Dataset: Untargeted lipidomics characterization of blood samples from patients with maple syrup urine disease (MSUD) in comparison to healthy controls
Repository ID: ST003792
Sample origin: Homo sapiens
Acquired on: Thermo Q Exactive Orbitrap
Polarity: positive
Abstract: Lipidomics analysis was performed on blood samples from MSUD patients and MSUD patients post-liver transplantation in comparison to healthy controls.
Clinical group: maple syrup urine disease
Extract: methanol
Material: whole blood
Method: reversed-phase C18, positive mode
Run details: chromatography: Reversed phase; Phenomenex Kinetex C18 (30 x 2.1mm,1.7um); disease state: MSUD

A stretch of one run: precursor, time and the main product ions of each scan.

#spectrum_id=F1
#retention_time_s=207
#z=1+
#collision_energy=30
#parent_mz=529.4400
#1 (56.611, 503)
#2 (59.063, 505)
#3 (75.692, 587)
#4 (82.149, 538)
#5 (88.113, 2749)
#6 (91.553, 693)
#7 (94.314, 600)
#8 (102.128, 10000)
#9 (128.425, 601)
#10 (178.603, 621)
#11 (190.608, 631)

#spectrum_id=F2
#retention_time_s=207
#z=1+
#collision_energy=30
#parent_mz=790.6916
#1 (57.071, 5059)
#2 (67.055, 4355)
#3 (69.071, 4336)
#4 (71.086, 4365)
#5 (81.071, 7822)
#6 (83.034, 3430)
#7 (83.086, 4978)
#8 (89.060, 4102)
#9 (95.086, 8442)
#10 (97.042, 3540)
#11 (97.102, 5425)
#12 (123.854, 3601)
#13 (139.140, 4153)
#14 (184.074, 10000)
#15 (234.123, 4246)
#16 (297.892, 4111)
#17 (340.958, 3589)
#18 (352.950, 3850)
#19 (474.354, 4551)
#20 (493.419, 4451)
#21 (670.335, 4167)
#22 (786.671, 4539)

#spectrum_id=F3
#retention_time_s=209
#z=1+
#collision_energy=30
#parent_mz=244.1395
#1 (101.009, 3005)
#2 (119.019, 10000)
#3 (137.029, 3240)
#4 (142.035, 6440)
#5 (160.045, 2822)
#6 (161.066, 8965)
#7 (164.192, 1440)
#8 (166.192, 1497)
#9 (179.076, 6045)
#10 (191.183, 1549)

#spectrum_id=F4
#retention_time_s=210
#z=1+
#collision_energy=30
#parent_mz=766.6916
#1 (61.071, 2747)
#2 (62.891, 2686)
#3 (67.055, 3809)
#4 (69.071, 3132)
#5 (71.086, 8354)
#6 (81.071, 7056)
#7 (83.086, 4033)
#8 (85.102, 3296)
#9 (95.086, 10000)
#10 (102.128, 6665)
#11 (109.102, 6211)
#12 (167.827, 2957)
#13 (184.074, 4565)
#14 (303.791, 3293)
#15 (361.963, 3494)
#16 (467.410, 6592)
#17 (493.425, 9092)
#18 (495.445, 5444)
#19 (549.484, 4451)
#20 (594.792, 4160)

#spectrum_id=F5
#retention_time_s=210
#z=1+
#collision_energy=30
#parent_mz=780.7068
#1 (54.990, 2588)
#2 (55.921, 2812)
#3 (57.071, 6821)
#4 (65.092, 3591)
#5 (69.071, 4067)
#6 (73.067, 2988)
#7 (81.071, 5762)
#8 (83.930, 3354)
#9 (85.102, 3560)
#10 (88.113, 4902)
#11 (93.071, 3503)
#12 (95.086, 10000)
#13 (109.101, 8472)
#14 (121.101, 4578)
#15 (135.116, 4050)
#16 (184.075, 3572)
#17 (258.923, 4412)
#18 (396.303, 4153)
#19 (507.433, 4805)
#20 (535.470, 5088)
#21 (588.833, 3811)
#22 (742.314, 3826)

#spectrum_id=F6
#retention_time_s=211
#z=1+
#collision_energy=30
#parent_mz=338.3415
#1 (57.071, 3748)
#2 (69.071, 5156)
#3 (81.071, 2566)
#4 (83.086, 4365)
#5 (95.086, 2795)
#6 (114.092, 2421)
#7 (135.117, 2209)
#8 (243.809, 2656)
#9 (256.263, 3916)
#10 (311.190, 2380)
#11 (338.341, 10000)

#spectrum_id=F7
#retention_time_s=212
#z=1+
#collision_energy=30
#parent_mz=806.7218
#1 (57.071, 3479)
#2 (69.070, 4077)
#3 (81.071, 6416)
#4 (85.895, 4849)
#5 (91.904, 3477)
#6 (95.086, 5811)
#7 (184.073, 10000)
#8 (311.257, 5361)
#9 (567.365, 5425)
#10 (780.433, 4441)

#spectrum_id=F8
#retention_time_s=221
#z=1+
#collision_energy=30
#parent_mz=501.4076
#1 (88.113, 8394)
#2 (102.128, 10000)
#3 (129.094, 403)
#4 (485.925, 526)

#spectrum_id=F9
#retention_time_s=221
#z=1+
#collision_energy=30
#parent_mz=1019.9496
#1 (72.945, 7026)
#2 (166.218, 7998)
#3 (186.823, 7607)
#4 (369.350, 8335)
#5 (444.919, 8154)
#6 (917.673, 10000)

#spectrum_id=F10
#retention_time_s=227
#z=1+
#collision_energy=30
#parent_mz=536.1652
#1 (61.904, 1909)
#2 (102.139, 1918)
#3 (167.056, 3250)
#4 (211.935, 2161)
#5 (299.061, 10000)
#6 (402.497, 2678)
#7 (428.443, 2310)
#8 (504.694, 2734)

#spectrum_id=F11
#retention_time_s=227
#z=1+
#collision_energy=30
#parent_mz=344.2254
#1 (241.236, 719)
#2 (284.295, 10000)

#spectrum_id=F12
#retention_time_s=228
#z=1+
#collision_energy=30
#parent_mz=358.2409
#1 (57.997, 6245)
#2 (88.113, 6812)
#3 (191.028, 9507)
#4 (218.145, 10000)
#5 (271.239, 7793)
#6 (340.035, 8716)

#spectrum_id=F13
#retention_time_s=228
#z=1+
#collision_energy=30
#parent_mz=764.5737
#1 (56.017, 1105)
#2 (102.128, 10000)
#3 (210.212, 1381)
#4 (305.216, 1636)

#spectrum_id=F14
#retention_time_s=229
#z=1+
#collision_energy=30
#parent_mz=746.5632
#1 (53.054, 6641)
#2 (53.968, 7051)
#3 (55.012, 7305)
#4 (58.995, 8682)
#5 (89.060, 9907)
#6 (184.074, 9893)
#7 (225.250, 10000)
#8 (347.328, 8545)
#9 (623.451, 9346)

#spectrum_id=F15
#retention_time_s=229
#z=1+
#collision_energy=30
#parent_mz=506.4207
#1 (88.113, 10000)
#2 (98.134, 590)
#3 (178.954, 706)
#4 (442.063, 793)

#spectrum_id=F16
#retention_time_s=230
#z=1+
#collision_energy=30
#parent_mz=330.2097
#1 (50.267, 4841)
#2 (59.008, 5679)
#3 (66.789, 5034)
#4 (91.554, 10000)
#5 (170.420, 5352)
#6 (221.124, 5283)

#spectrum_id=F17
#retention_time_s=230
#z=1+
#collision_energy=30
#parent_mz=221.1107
#1 (63.885, 674)
#2 (69.078, 653)
#3 (204.851, 784)
#4 (219.137, 806)
#5 (221.111, 10000)

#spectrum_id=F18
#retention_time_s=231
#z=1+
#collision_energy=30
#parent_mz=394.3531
#1 (89.061, 6382)
#2 (133.086, 6836)
#3 (142.116, 4368)
#4 (195.123, 7158)
#5 (195.213, 4312)
#6 (209.117, 10000)
#7 (221.238, 5498)
#8 (270.896, 4507)

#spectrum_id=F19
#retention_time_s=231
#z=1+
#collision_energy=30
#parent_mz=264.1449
#1 (50.068, 1805)
#2 (73.900, 2498)
#3 (116.053, 7231)
#4 (120.020, 2825)
#5 (172.115, 10000)
#6 (199.040, 2369)
#7 (202.802, 2450)
#8 (251.771, 2499)

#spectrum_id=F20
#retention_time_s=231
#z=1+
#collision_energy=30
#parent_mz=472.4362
#1 (59.061, 3943)
#2 (88.113, 2495)
#3 (102.128, 10000)
#4 (192.061, 1710)

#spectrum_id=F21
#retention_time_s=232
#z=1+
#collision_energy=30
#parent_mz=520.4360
#1 (52.933, 1272)
#2 (67.549, 1412)
#3 (75.711, 1752)
#4 (88.801, 1533)
#5 (91.553, 6099)
#6 (102.128, 10000)
#7 (107.783, 1526)
#8 (130.159, 3752)
#9 (502.630, 1814)

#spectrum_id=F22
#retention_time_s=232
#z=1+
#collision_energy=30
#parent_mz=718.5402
#1 (84.979, 8340)
#2 (98.974, 9307)
#3 (187.872, 9741)
#4 (201.833, 10000)
#5 (388.919, 9102)

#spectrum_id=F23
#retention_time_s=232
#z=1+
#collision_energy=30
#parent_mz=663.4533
#1 (60.942, 3491)
#2 (63.952, 3169)
#3 (113.968, 4353)
#4 (185.816, 3701)
#5 (409.889, 4302)
#6 (495.265, 10000)

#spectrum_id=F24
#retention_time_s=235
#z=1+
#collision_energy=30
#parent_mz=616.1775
#1 (50.019, 5234)
#2 (89.060, 7524)
#3 (156.002, 8247)
#4 (463.856, 7988)
#5 (525.435, 7349)
#6 (616.172, 10000)

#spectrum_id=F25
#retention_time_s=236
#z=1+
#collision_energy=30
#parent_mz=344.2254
#1 (241.237, 866)
#2 (284.295, 10000)

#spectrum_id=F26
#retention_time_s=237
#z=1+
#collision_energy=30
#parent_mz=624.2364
#1 (167.055, 3069)
#2 (225.044, 4595)
#3 (236.908, 2214)
#4 (239.095, 10000)
#5 (258.199, 2183)
#6 (356.766, 2325)
#7 (360.245, 2732)

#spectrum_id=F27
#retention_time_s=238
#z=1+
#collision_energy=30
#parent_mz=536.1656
#1 (158.804, 2469)
#2 (299.062, 10000)
#3 (367.953, 2537)
#4 (368.329, 2360)

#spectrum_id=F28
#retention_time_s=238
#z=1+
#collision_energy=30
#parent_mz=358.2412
#1 (57.623, 2776)
#2 (59.228, 3450)
#3 (63.898, 2791)
#4 (72.377, 3130)
#5 (87.326, 2981)
#6 (91.552, 10000)
#7 (91.557, 5576)
#8 (94.653, 3076)
#9 (101.197, 3191)
#10 (122.795, 3479)
#11 (124.292, 3459)
#12 (126.330, 3274)
#13 (146.349, 4277)
#14 (155.546, 3108)
#15 (203.720, 3262)
#16 (261.113, 3386)
#17 (345.104, 3494)

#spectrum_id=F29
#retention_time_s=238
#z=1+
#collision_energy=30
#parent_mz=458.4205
#1 (51.282, 1255)
#2 (53.119, 1285)
#3 (59.061, 4817)
#4 (88.113, 10000)
#5 (91.552, 1766)
#6 (115.527, 1514)
#7 (131.162, 1497)
#8 (135.697, 1542)

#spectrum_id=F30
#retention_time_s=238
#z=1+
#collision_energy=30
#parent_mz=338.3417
#1 (57.071, 6152)
#2 (69.071, 3923)
#3 (71.086, 2756)
#4 (81.070, 2507)
#5 (83.086, 4102)
#6 (95.086, 3411)
#7 (97.102, 4668)
#8 (109.102, 3081)
#9 (128.060, 2573)
#10 (135.117, 3433)
#11 (256.261, 3369)
#12 (303.303, 4292)
#13 (321.314, 3987)
#14 (338.340, 10000)
